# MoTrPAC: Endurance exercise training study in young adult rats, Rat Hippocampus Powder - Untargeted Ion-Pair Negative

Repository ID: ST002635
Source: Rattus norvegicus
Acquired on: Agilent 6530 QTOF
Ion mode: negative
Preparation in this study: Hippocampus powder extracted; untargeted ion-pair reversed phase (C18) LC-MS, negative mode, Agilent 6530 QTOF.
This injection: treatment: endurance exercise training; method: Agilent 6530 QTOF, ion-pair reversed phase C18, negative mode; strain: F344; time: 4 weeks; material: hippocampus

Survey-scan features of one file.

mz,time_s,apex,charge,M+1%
528.138,527,2.0e3,-,-
463.010,535,9.4e2,-,-
528.139,538,1.6e3,-,-
328.046,538,1.5e3,-,-
675.108,538,1.5e3,-,-
1002.172,540,4.0e3,1,33
306.077,540,3.7e3,1,19
962.182,540,3.6e3,1,45
677.093,540,2.5e3,-,-
740.085,540,2.5e3,-,-
984.166,540,2.3e3,-,-
671.076,540,1.9e3,-,-
1024.152,540,1.7e3,-,-
996.174,540,1.6e3,-,-
762.069,540,1.4e3,-,-
753.082,540,1.3e3,-,-
1112.734,540,1.3e3,-,-
1140.289,540,1.3e3,-,-
756.050,540,1.2e3,-,-
1118.308,541,1.9e3,1,63
734.067,541,1.6e3,-,-
59.015,541,1.4e3,-,-
938.212,541,1.2e3,-,-
637.129,541,1.1e3,-,-
871.175,541,1.1e3,-,-
1091.756,541,1.0e3,1,85
844.360,542,2.6e3,1,49
731.103,542,1.6e3,1,35
1101.741,542,1.5e3,2,79
939.202,542,1.3e3,2,77
802.312,542,1.2e3,-,-
739.031,542,1.2e3,-,-
950.196,542,1.1e3,2,101
929.214,542,1.1e3,1,56
970.155,542,1.0e3,-,-
652.172,543,3.5e3,1,33
1090.756,543,1.4e3,2,125
928.215,543,9.5e2,-,-
667.065,544,2.8e3,-,-
974.204,544,1.4e3,1,60
947.183,544,1.0e3,-,-
261.073,545,3.8e3,-,-
275.089,545,1.5e3,-,-
948.176,545,1.5e3,-,-
996.184,545,1.3e3,-,-
482.102,545,1.1e3,-,-
651.095,545,1.0e3,-,-
931.207,545,9.8e2,-,-
669.061,546,1.9e3,-,-
1007.239,546,1.9e3,1,48
895.204,546,1.1e3,1,50
303.121,546,1.1e3,-,-
1059.254,546,9.4e2,-,-
661.129,546,9.1e2,-,-
247.057,547,2.0e3,-,-
773.198,547,1.7e3,1,63
1029.222,547,1.1e3,-,-
733.050,547,1.1e3,-,-
1166.272,547,1.1e3,-,-
881.191,548,1.8e3,1,37
903.174,548,1.6e3,-,-
117.020,549,2.8e3,-,-
1119.236,549,1.8e3,1,63
1141.219,549,9.6e2,1,52
507.084,549,9.0e2,-,-
1038.021,550,3.8e3,1,33
1097.253,550,2.6e3,1,56
397.037,550,1.9e3,-,-
1148.217,551,1.4e3,1,73
1170.204,551,1.3e3,1,50
279.010,552,1.5e3,-,-
391.018,552,1.2e3,-,-
844.160,553,3.8e3,1,30
564.065,553,1.2e3,-,-
984.992,553,8.9e2,-,-
866.141,554,2.3e3,1,29
1055.194,554,1.7e3,1,47
768.124,554,1.6e3,-,-
304.061,554,1.5e3,-,-
1077.178,554,1.4e3,-,-
558.053,554,1.2e3,-,-
1033.213,554,1.2e3,-,-
236.024,555,1.8e3,-,-
557.090,555,1.6e3,-,-
1035.211,556,1.3e3,-,-
824.177,557,3.5e3,1,31
805.079,557,2.2e3,-,-
868.140,557,2.2e3,-,-
783.095,557,2.1e3,-,-
931.135,557,1.9e3,1,45
1057.193,557,1.9e3,-,-
1079.173,557,1.7e3,-,-
130.945,557,1.1e3,-,-
404.149,557,1.1e3,-,-
888.124,557,8.9e2,-,-
718.140,557,8.9e2,-,-
815.104,558,3.0e3,1,28
720.099,558,3.0e3,-,-
717.125,558,2.6e3,-,-
859.070,558,2.0e3,-,-
960.202,558,1.9e3,-,-
982.182,558,1.6e3,1,37
322.045,558,1.6e3,-,-
711.032,559,3.4e3,-,-
798.066,559,2.2e3,1,45
934.095,559,2.0e3,-,-
820.048,559,1.8e3,-,-
973.113,559,1.5e3,-,-
951.132,559,1.3e3,-,-
711.103,559,1.3e3,-,-
650.030,560,1.4e3,-,-
1191.031,560,1.1e3,-,-
912.112,560,1.1e3,-,-
642.020,560,9.2e2,-,-
1197.049,561,2.7e3,1,29
133.015,561,2.3e3,-,-
1177.197,561,2.2e3,1,43
1054.016,561,1.5e3,-,-
644.027,561,9.8e2,-,-
1169.049,562,1.6e3,-,-
787.113,563,3.8e3,-,-
664.973,563,2.3e3,-,-
810.170,563,2.1e3,-,-
1003.072,563,1.1e3,-,-
726.031,563,9.3e2,-,-
1020.108,563,9.2e2,-,-
778.045,564,2.4e3,1,30
823.081,564,1.9e3,1,30
1010.074,564,1.5e3,-,-
643.118,566,3.0e3,1,36
535.037,567,4.0e3,1,23
819.073,567,2.4e3,1,34
994.117,567,2.2e3,1,39
1016.099,567,2.1e3,-,-
732.066,567,1.4e3,-,-
755.109,567,1.4e3,-,-
325.071,567,1.2e3,-,-
931.160,568,2.9e3,1,38
742.113,568,2.7e3,1,33
563.087,568,2.2e3,1,24
953.134,568,2.1e3,1,40
841.058,568,1.6e3,-,-
975.119,568,1.5e3,-,-
890.138,568,1.2e3,-,-
786.066,568,1.2e3,-,-
521.105,569,2.8e3,1,30
580.056,569,2.1e3,-,-
1044.097,569,1.5e3,-,-
1096.044,569,1.4e3,-,-
1038.081,569,1.3e3,1,42
477.145,569,1.2e3,-,-
284.088,569,8.8e2,-,-
718.140,570,1.2e3,-,-
696.158,570,9.7e2,-,-
499.130,571,2.1e3,-,-
759.114,571,1.4e3,1,43
130.051,572,1.9e3,-,-
543.087,572,1.8e3,1,55
688.056,572,1.7e3,-,-
740.119,572,1.6e3,1,36
905.130,572,1.2e3,1,54
491.030,572,1.0e3,-,-
645.094,572,9.8e2,-,-
602.042,572,9.8e2,-,-
546.106,572,9.6e2,-,-
998.342,572,9.5e2,-,-
686.123,573,4.0e3,1,35
1004.116,573,3.9e3,1,32
415.034,573,3.0e3,-,-
1000.109,573,3.0e3,1,49
612.064,573,2.0e3,-,-
937.147,573,1.8e3,1,43
1177.152,573,1.6e3,1,62
1026.099,573,1.6e3,1,45
273.966,573,1.5e3,-,-
435.119,573,1.5e3,-,-
1156.157,573,1.3e3,-,-
1020.093,573,1.2e3,-,-
907.071,573,1.2e3,-,-
998.099,573,1.2e3,-,-
1197.135,573,1.1e3,-,-
976.113,573,1.1e3,-,-
1042.064,573,1.1e3,-,-
710.041,573,1.0e3,-,-
624.021,573,9.7e2,-,-
1028.106,573,3.6e3,1,45
387.043,573,2.0e3,-,-
1126.081,573,1.6e3,-,-
505.062,573,1.1e3,-,-
409.020,573,1.0e3,-,-
742.042,573,9.0e2,-,-
1148.067,573,8.9e2,-,-
456.049,574,3.0e3,-,-
653.078,574,2.6e3,-,-
708.104,574,1.6e3,-,-
450.031,574,1.2e3,-,-
675.063,575,1.7e3,-,-
610.060,575,1.4e3,-,-
673.052,575,9.0e2,-,-
777.076,576,3.9e3,-,-
